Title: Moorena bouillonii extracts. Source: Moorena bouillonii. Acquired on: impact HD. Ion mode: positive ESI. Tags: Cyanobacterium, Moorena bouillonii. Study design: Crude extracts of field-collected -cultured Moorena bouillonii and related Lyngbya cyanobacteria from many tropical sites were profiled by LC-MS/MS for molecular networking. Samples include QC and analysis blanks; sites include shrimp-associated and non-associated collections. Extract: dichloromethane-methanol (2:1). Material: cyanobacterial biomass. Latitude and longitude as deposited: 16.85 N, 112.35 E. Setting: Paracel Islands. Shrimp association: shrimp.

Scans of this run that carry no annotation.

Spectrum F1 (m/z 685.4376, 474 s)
[685.4372] 1000

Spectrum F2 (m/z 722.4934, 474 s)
[439.1994] 65
[440.2020] 22
[495.2629] 384
[496.2665] 119
[497.2702] 25
[551.3268] 412
[552.3303] 170
[553.3347] 31
[607.3910] 366
[608.3940] 165
[609.3971] 38
[663.4542] 241
[664.4585] 114
[665.4601] 28
[685.4370] 1000
[686.4406] 283

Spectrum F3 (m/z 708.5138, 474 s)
[383.1307] 28
[439.1978] 193
[440.2057] 30
[495.2638] 898
[496.2666] 306
[497.2696] 74
[551.3271] 1000
[552.3298] 402
[553.3326] 75
[607.3903] 1000
[608.3940] 461
[609.3966] 97
[663.4548] 715
[664.4570] 371
[665.4621] 96

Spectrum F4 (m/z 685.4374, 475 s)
[685.4374] 1000

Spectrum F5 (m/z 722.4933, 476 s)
[439.1996] 96
[440.2002] 22
[495.2625] 464
[496.2662] 162
[497.2705] 30
[551.3271] 552
[552.3311] 205
[553.3344] 40
[607.3912] 444
[608.3945] 197
[609.3974] 43
[663.4547] 288
[664.4579] 152
[665.4620] 33
[685.4374] 1000
[686.4415] 305

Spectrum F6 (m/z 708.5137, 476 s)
[383.1341] 22
[439.1977] 144
[440.2020] 46
[495.2629] 906
[496.2681] 292
[497.2688] 53
[551.3269] 1000
[552.3296] 404
[553.3310] 76
[607.3915] 921
[608.3934] 422
[609.3978] 89
[663.4544] 666
[664.4576] 356
[665.4597] 81

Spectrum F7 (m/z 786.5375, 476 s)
[122.0706] 57
[123.0672] 35
[124.0609] 1000
[125.0610] 88
[439.1989] 50
[495.2628] 268
[496.2672] 84
[551.3275] 379
[552.3308] 150
[553.3327] 35
[607.3912] 361
[608.3961] 162
[609.3970] 41
[663.4556] 280
[664.4591] 153
[665.4568] 26

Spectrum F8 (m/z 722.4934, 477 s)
[439.1984] 130
[440.2022] 37
[495.2623] 623
[496.2663] 186
[497.2685] 33
[551.3267] 628
[552.3298] 234
[553.3334] 47
[607.3906] 529
[608.3936] 212
[609.3980] 46
[663.4540] 350
[664.4580] 167
[665.4612] 35
[685.4371] 1000
[686.4400] 303

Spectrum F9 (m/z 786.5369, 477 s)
[122.0699] 40
[123.0657] 51
[124.0605] 1000
[125.0613] 91
[439.1983] 48
[495.2614] 270
[496.2644] 85
[497.2698] 22
[551.3260] 383
[552.3304] 141
[553.3342] 39
[607.3903] 372
[608.3936] 189
[609.3992] 53
[663.4542] 301
[664.4585] 160
[665.4572] 30

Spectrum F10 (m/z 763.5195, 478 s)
[97.0471] 39
[98.0412] 107
[101.0415] 1000
[102.0454] 21
[102.0984] 524
[103.0998] 28
[495.2603] 130
[496.2635] 35
[551.3255] 177
[552.3319] 71
[607.3961] 104
[608.3898] 42
[663.4505] 100
[664.4500] 39

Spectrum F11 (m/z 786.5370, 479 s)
[122.0702] 42
[123.0658] 42
[124.0607] 1000
[125.0612] 81
[439.1986] 57
[495.2626] 289
[496.2646] 112
[497.2680] 24
[551.3268] 350
[552.3293] 145
[553.3346] 36
[607.3906] 346
[608.3946] 156
[609.3975] 34
[663.4534] 239
[664.4569] 125
[665.4583] 30

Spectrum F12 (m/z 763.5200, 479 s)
[97.0458] 34
[98.0413] 136
[100.0824] 27
[101.0417] 1000
[102.0458] 75
[102.0985] 793
[103.1017] 84
[439.1944] 27
[495.2641] 120
[496.2705] 66
[551.3275] 178
[552.3309] 69
[607.3911] 170
[608.3990] 51
[663.4617] 75
[664.4614] 34
[725.3765] 52

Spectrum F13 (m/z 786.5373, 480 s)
[122.0694] 51
[123.0653] 55
[124.0606] 1000
[125.0620] 98
[439.1983] 56
[495.2623] 324
[496.2648] 101
[551.3268] 367
[552.3311] 140
[553.3334] 29
[607.3903] 358
[608.3934] 140
[609.3968] 31
[663.4539] 264
[664.4562] 118
[665.4606] 32

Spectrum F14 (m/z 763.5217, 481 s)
[98.0420] 45
[100.0453] 32
[101.0421] 1000
[102.0461] 67
[102.0986] 576
[103.1031] 81
[495.2610] 137
[496.2757] 46
[551.3275] 107
[552.3313] 76
[607.3864] 135
[608.3954] 75
[663.4523] 147
[664.4550] 82
[725.3899] 42

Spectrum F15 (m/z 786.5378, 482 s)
[122.0700] 41
[123.0658] 47
[124.0608] 1000
[125.0615] 89
[439.1967] 50
[495.2625] 268
[496.2676] 97
[551.3275] 389
[552.3307] 139
[553.3348] 24
[607.3917] 360
[608.3956] 130
[609.3947] 29
[663.4529] 252
[664.4578] 117
[665.4667] 27

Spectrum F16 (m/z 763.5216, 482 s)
[98.0420] 92
[99.0626] 21
[100.0818] 26
[101.0421] 1000
[102.0470] 54
[102.0988] 720
[103.1011] 34
[495.2597] 103
[496.2688] 50
[551.3243] 171
[552.3273] 31
[607.3882] 106
[608.3896] 21
[663.4557] 70
[664.4589] 34
[725.3699] 26

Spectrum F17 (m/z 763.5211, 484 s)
[97.0473] 34
[98.0411] 45
[101.0418] 1000
[102.0461] 101
[102.0986] 588
[103.1031] 34
[495.2652] 88
[496.2660] 23
[551.3276] 116
[552.3303] 63
[607.3916] 78
[608.3932] 38
[663.4608] 63
[664.4617] 40

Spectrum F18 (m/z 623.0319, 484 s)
[125.9665] 50
[269.9210] 41
[289.9307] 57
[291.9258] 47
[331.9445] 69
[351.9534] 73
[393.9611] 188
[395.9636] 51
[413.9729] 92
[415.9674] 112
[455.9827] 150
[457.9791] 56
[475.9922] 234
[477.9874] 317
[540.0027] 819
[541.0069] 90
[558.0157] 241
[623.0313] 1000

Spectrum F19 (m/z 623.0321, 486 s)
[287.9324] 39
[311.9395] 36
[331.9472] 97
[333.9392] 38
[351.9496] 59
[373.9563] 37
[393.9617] 143
[395.9621] 40
[413.9676] 89
[415.9664] 99
[455.9827] 148
[457.9821] 44
[475.9894] 139
[477.9860] 273
[540.0040] 723
[541.0071] 67
[558.0151] 261
[623.0307] 1000

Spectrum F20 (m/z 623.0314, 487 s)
[287.9334] 43
[289.9308] 70
[329.9482] 38
[331.9445] 97
[333.9399] 42
[351.9529] 69
[393.9645] 175
[413.9698] 134
[415.9674] 111
[455.9816] 184
[457.9800] 39
[475.9904] 220
[477.9840] 326
[478.9804] 49
[540.0048] 883
[541.0056] 92
[558.0156] 274
[623.0319] 1000

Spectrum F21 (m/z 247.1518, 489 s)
[83.0292] 33
[107.0318] 101
[124.0606] 1000
[125.0645] 77
[148.0642] 191
[165.0900] 93
[189.0913] 47

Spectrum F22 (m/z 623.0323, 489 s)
[287.9360] 40
[291.9247] 40
[331.9458] 105
[351.9501] 82
[371.9612] 38
[393.9638] 170
[413.9690] 149
[415.9672] 133
[455.9822] 163
[457.9808] 43
[475.9908] 214
[477.9847] 407
[478.9911] 56
[540.0037] 956
[541.0059] 108
[558.0165] 317
[623.0305] 1000

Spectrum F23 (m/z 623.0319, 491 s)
[289.9286] 54
[290.9146] 41
[309.9406] 42
[331.9443] 87
[351.9523] 54
[393.9626] 198
[395.9626] 51
[413.9707] 154
[415.9643] 106
[455.9829] 208
[457.9782] 75
[475.9893] 232
[477.9853] 305
[540.0037] 932
[541.0045] 118
[558.0148] 307
[559.0094] 41
[623.0314] 1000

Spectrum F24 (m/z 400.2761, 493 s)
[398.2524] 30
[400.2747] 1000

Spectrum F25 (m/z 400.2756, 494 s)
[399.2999] 162
[400.2071] 28
[400.2758] 1000

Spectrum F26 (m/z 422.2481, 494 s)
[114.1002] 1000
[115.1039] 117
[193.0665] 65
[209.0624] 75
[237.0931] 77
[249.0949] 60
[375.2093] 55
[379.2953] 60
[419.3429] 76
[420.2719] 63
[420.3146] 86
[420.3576] 180
[422.2455] 358

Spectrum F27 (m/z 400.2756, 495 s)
[399.2998] 221
[400.2762] 1000

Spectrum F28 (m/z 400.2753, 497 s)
[311.2972] 30
[364.3126] 33
[400.2757] 1000

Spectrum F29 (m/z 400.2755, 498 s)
[163.0504] 24
[400.2740] 1000

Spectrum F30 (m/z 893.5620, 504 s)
[539.2410] 1000
[540.2420] 395
[541.2487] 50
[570.2603] 22
[583.2325] 25
[614.2513] 69
[615.2546] 196
[616.2585] 89
[893.5569] 290

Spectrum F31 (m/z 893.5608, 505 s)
[539.2376] 1000
[540.2441] 373
[541.2463] 80
[583.2368] 36
[614.2521] 44
[615.2609] 290
[616.2582] 98
[893.5607] 259

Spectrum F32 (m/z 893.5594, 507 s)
[538.2344] 26
[539.2420] 1000
[540.2431] 279
[541.2433] 94
[583.2258] 50
[615.2561] 269
[616.2571] 93
[617.2723] 31
[893.5574] 242

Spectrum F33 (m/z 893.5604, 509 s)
[275.0667] 35
[539.2405] 1000
[540.2446] 259
[541.2407] 41
[583.2361] 50
[614.2466] 54
[615.2589] 296
[616.2634] 92
[893.5626] 281

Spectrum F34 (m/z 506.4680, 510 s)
[364.2907] 54
[434.3717] 218
[435.3758] 54
[437.1894] 34
[503.4123] 34
[504.4123] 39
[506.4706] 1000

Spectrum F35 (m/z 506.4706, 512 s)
[123.0168] 43
[195.0830] 39
[303.0929] 42
[434.3743] 212
[435.3723] 74
[438.1907] 51
[503.3177] 46
[504.3733] 43
[504.4119] 49
[506.4674] 1000

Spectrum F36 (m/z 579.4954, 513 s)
[576.4259] 48
[576.5468] 96
[577.3197] 33
[577.4037] 48
[577.4794] 32
[577.5460] 47
[579.4934] 1000

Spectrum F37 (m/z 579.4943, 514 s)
[123.0131] 22
[175.0147] 25
[535.2692] 24
[576.3165] 22
[576.5508] 50
[577.3270] 43
[577.4822] 42
[577.5530] 28
[579.4946] 1000

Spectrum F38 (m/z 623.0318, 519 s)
[269.9237] 46
[287.9346] 47
[289.9317] 57
[291.9272] 53
[329.9465] 50
[331.9436] 130
[351.9494] 119
[393.9646] 190
[413.9709] 167
[415.9653] 125
[455.9812] 171
[457.9804] 63
[475.9893] 152
[477.9848] 372
[540.0038] 924
[541.0066] 137
[558.0145] 315
[623.0302] 1000

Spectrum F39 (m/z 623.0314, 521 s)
[269.9244] 57
[289.9314] 67
[329.9500] 55
[331.9454] 118
[351.9519] 68
[353.9451] 66
[393.9635] 268
[395.9594] 61
[413.9689] 127
[415.9662] 154
[416.9587] 46
[455.9799] 179
[475.9892] 178
[477.9836] 420
[540.0035] 889
[541.0061] 118
[558.0151] 401
[623.0312] 1000

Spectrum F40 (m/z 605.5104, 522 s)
[123.0156] 51
[197.0605] 54
[237.0968] 52
[602.4980] 104
[602.6035] 53
[603.4021] 108
[603.4484] 85
[603.4933] 66
[603.5753] 49
[605.5106] 1000

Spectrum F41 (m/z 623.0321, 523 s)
[289.9316] 75
[292.9074] 42
[329.9464] 43
[331.9437] 52
[349.9543] 55
[351.9510] 83
[393.9628] 245
[413.9699] 155
[415.9652] 150
[455.9819] 192
[457.9739] 46
[475.9893] 230
[477.9842] 337
[478.9855] 47
[540.0041] 929
[541.0064] 117
[558.0139] 227
[623.0314] 1000

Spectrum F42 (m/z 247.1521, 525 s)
[83.0302] 28
[107.0319] 159
[124.0607] 1000
[125.0655] 58
[148.0628] 131
[165.0919] 158
[189.0913] 43

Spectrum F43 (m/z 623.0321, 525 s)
[289.9345] 77
[329.9459] 52
[331.9447] 133
[333.9415] 62
[351.9495] 122
[373.9548] 48
[393.9621] 165
[413.9702] 146
[414.9683] 39
[415.9672] 112
[455.9826] 147
[475.9889] 164
[477.9861] 324
[478.9867] 39
[540.0038] 828
[541.0095] 85
[558.0173] 332
[623.0313] 1000

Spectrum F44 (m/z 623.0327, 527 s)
[269.9228] 49
[287.9325] 50
[289.9370] 81
[331.9438] 95
[336.9375] 47
[349.9567] 47
[351.9536] 112
[393.9626] 237
[413.9718] 159
[415.9650] 166
[455.9834] 179
[457.9835] 64
[475.9896] 265
[477.9856] 415
[540.0041] 934
[541.0091] 175
[558.0174] 365
[623.0316] 1000

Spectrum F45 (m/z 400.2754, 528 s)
[362.2495] 24
[400.2747] 1000

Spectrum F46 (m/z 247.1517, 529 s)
[107.0313] 78
[108.0358] 38
[124.0606] 1000
[125.0644] 94
[148.0633] 256
[165.0924] 135

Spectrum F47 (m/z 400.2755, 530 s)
[158.9424] 27
[206.0979] 30
[400.2749] 1000

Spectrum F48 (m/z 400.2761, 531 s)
[399.3008] 209
[400.2755] 1000

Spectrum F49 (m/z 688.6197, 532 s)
[169.0465] 36
[193.0637] 26
[352.2707] 27
[600.5274] 69
[601.5259] 51
[617.5129] 242
[618.5184] 185
[619.5311] 68
[620.5318] 29
[685.4409] 513
[685.5632] 47
[685.6673] 35
[686.4382] 395
[686.5626] 29
[686.6075] 27
[686.6612] 28
[688.6197] 1000

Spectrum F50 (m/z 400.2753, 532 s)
[139.0510] 43
[400.2756] 1000

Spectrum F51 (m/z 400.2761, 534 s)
[123.0172] 26
[206.0952] 28
[400.2744] 1000

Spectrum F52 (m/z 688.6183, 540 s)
[123.0162] 38
[169.0431] 61
[225.1148] 30
[407.3152] 34
[600.5301] 48
[617.5121] 153
[617.5498] 159
[618.5214] 81
[619.5227] 119
[620.5291] 82
[685.4416] 551
[685.5192] 26
[685.5881] 32
[686.4415] 363
[686.6161] 26
[686.6595] 25
[688.6198] 1000

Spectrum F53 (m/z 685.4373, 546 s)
[179.0869] 42
[330.3013] 44
[347.2360] 35
[418.3238] 37
[600.5250] 38
[601.5213] 55
[617.5515] 116
[618.5515] 65
[619.5197] 134
[620.5286] 35
[682.4580] 42
[682.7264] 44
[683.4321] 90
[683.5624] 41
[685.4402] 1000

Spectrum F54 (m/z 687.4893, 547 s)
[90.9466] 42
[105.0384] 30
[137.0324] 30
[155.0246] 32
[169.0435] 33
[175.0128] 33
[481.2827] 32
[600.5363] 33
[617.5414] 106
[618.5491] 70
[619.5267] 66
[620.5363] 48
[644.9747] 35
[685.4372] 644
[685.5815] 41
[687.4870] 1000

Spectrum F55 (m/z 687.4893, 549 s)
[481.2814] 27
[600.5278] 42
[617.5381] 35
[618.5403] 26
[619.5346] 43
[685.4377] 671
[685.5292] 38
[685.6066] 27
[687.4861] 1000

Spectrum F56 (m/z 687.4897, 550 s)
[169.0423] 42
[225.1129] 39
[330.3116] 38
[600.5248] 47
[618.5374] 76
[619.5225] 29
[685.4385] 737
[685.5944] 28
[687.4888] 1000

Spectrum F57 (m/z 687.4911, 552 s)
[104.0342] 21
[154.0195] 23
[158.9411] 22
[169.0410] 23
[196.9708] 20
[226.9380] 26
[600.5203] 28
[601.5313] 27
[618.5431] 51
[619.5264] 26
[684.6014] 22
[684.6513] 48
[685.4357] 541
[687.4905] 1000

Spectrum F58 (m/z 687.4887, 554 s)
[90.9478] 24
[107.9395] 21
[275.1104] 20
[294.1884] 21
[351.1627] 18
[436.3272] 20
[600.5257] 40
[601.5311] 19
[602.5231] 17
[618.5443] 24
[684.5139] 19
[685.3686] 23
[685.4395] 345
[685.6649] 22
[687.4905] 1000

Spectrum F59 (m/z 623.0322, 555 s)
[269.9236] 53
[289.9309] 57
[291.9264] 44
[331.9451] 85
[351.9537] 69
[353.9471] 44
[393.9633] 180
[413.9695] 117
[415.9653] 107
[455.9838] 166
[457.9789] 42
[475.9901] 197
[477.9848] 323
[540.0043] 855
[541.0063] 100
[558.0154] 267
[559.0169] 43
[623.0314] 1000

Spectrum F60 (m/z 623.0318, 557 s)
[289.9304] 64
[290.9153] 41
[331.9440] 100
[333.9413] 41
[351.9496] 92
[353.9464] 48
[393.9636] 191
[395.9596] 40
[413.9705] 132
[415.9669] 124
[455.9818] 202
[457.9775] 50
[475.9901] 199
[477.9855] 342
[540.0036] 893
[541.0057] 93
[558.0153] 300
[623.0311] 1000
